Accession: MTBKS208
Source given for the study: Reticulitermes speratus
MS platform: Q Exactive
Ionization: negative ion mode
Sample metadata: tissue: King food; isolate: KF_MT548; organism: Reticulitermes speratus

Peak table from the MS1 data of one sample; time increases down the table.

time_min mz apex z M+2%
5.97 254.9409 9.9e3 - -
5.97 312.8562 8.6e3 - -
5.97 299.8841 8.0e3 - -
6.00 455.8657 9.1e3 - -
6.02 411.0807 3.4e4 - -
6.02 304.9090 1.8e4 - -
6.02 395.1079 1.4e4 - -
6.02 589.7666 1.1e4 - -
6.02 424.8000 1.0e4 - -
6.02 288.9288 9.6e3 - -
6.02 347.8741 9.6e3 - -
6.02 413.0815 9.4e3 - -
6.02 455.8234 8.9e3 - -
6.02 428.8290 8.2e3 - -
6.02 424.8705 8.1e3 - -
6.02 369.8720 8.0e3 - -
6.05 333.1374 2.9e4 - -
6.05 407.8641 2.7e4 - -
6.05 349.1113 2.5e4 - -
6.05 350.1274 1.2e4 - -
6.05 470.1309 9.2e3 - -
6.07 342.8377 8.2e3 - -
6.10 346.8919 2.3e4 - -
6.13 556.7986 9.2e3 - -
6.19 475.8127 9.2e3 - -
6.19 378.7810 8.4e3 - -
6.27 363.9579 8.1e3 - -
6.33 391.8901 2.6e4 - -
6.33 343.8956 9.2e3 - -
6.33 534.7870 8.3e3 - -
6.35 297.1546 4.5e4 - -
6.35 485.8430 1.0e4 - -
6.35 535.8091 8.2e3 - -
6.39 341.8582 8.4e3 - -
6.42 379.8417 8.9e3 - -
6.42 433.8312 8.6e3 3 -
6.44 568.7752 8.3e3 - -
6.50 469.7986 9.1e3 - -
6.52 502.7648 9.3e3 - -
6.55 525.8114 8.2e3 - -
6.58 540.8257 8.3e3 - -
6.66 469.7985 8.9e3 - -
6.66 369.8721 8.3e3 - -
6.68 308.8656 2.7e4 - -
6.68 304.9093 2.7e4 - -
6.68 482.7926 2.3e4 1 -
6.68 373.8504 9.8e3 - -
6.68 396.8406 9.7e3 - -
6.68 506.7849 8.9e3 - -
6.68 605.7402 8.3e3 - -
6.68 492.8253 8.1e3 - -
6.71 569.1750 8.0e3 - -
6.83 315.2555 1.5e4 - -
6.91 423.8389 1.0e4 - -
6.91 475.8524 9.0e3 - -
6.96 482.7929 3.4e4 - -
6.96 385.8358 2.7e4 - -
6.96 420.8236 1.7e4 - -
6.96 556.7995 1.2e4 - -
6.96 369.8460 1.1e4 - -
6.96 455.8049 8.4e3 - -
6.96 390.8410 8.3e3 - -
6.99 405.8507 8.9e3 - -
7.02 280.9097 8.1e3 - -
7.05 257.9204 9.8e3 - -
7.05 281.0045 8.7e3 - -
7.16 502.7832 9.4e3 - -
7.18 522.7796 8.8e3 - -
7.35 491.8275 8.4e3 - -
7.38 338.8765 1.5e4 - -
7.40 420.8238 1.4e4 - -
7.40 489.8296 1.2e4 - -
7.43 435.8214 8.5e3 - -
7.43 226.9668 8.2e3 - -
7.48 298.1580 1.0e4 - -
7.51 521.7783 4.6e4 - -
7.51 391.8200 4.4e4 - -
7.51 482.7930 4.0e4 - -
7.51 334.8655 3.5e4 - -
7.51 386.8440 2.9e4 - -
7.51 340.8380 2.4e4 - -
7.51 308.8659 2.4e4 - -
7.51 326.8319 2.1e4 - -
7.51 550.7824 1.6e4 - -
7.51 481.7958 1.3e4 - -
7.51 424.8000 1.3e4 - -
7.51 466.7982 1.0e4 - -
7.51 396.8402 9.6e3 - -
7.51 276.8981 9.6e3 - -
7.51 573.7928 8.9e3 - -
7.51 299.8266 8.4e3 - -
7.51 346.8538 8.2e3 - -
7.51 602.7969 7.9e3 - -
7.62 480.1736 9.0e3 - -
7.64 315.2557 4.6e4 - -
7.68 309.1759 7.1e4 1 -
7.73 469.7841 5.1e4 - -
7.73 511.7965 4.1e4 - -
7.73 333.8968 3.5e4 - -
7.73 500.7884 3.4e4 - -
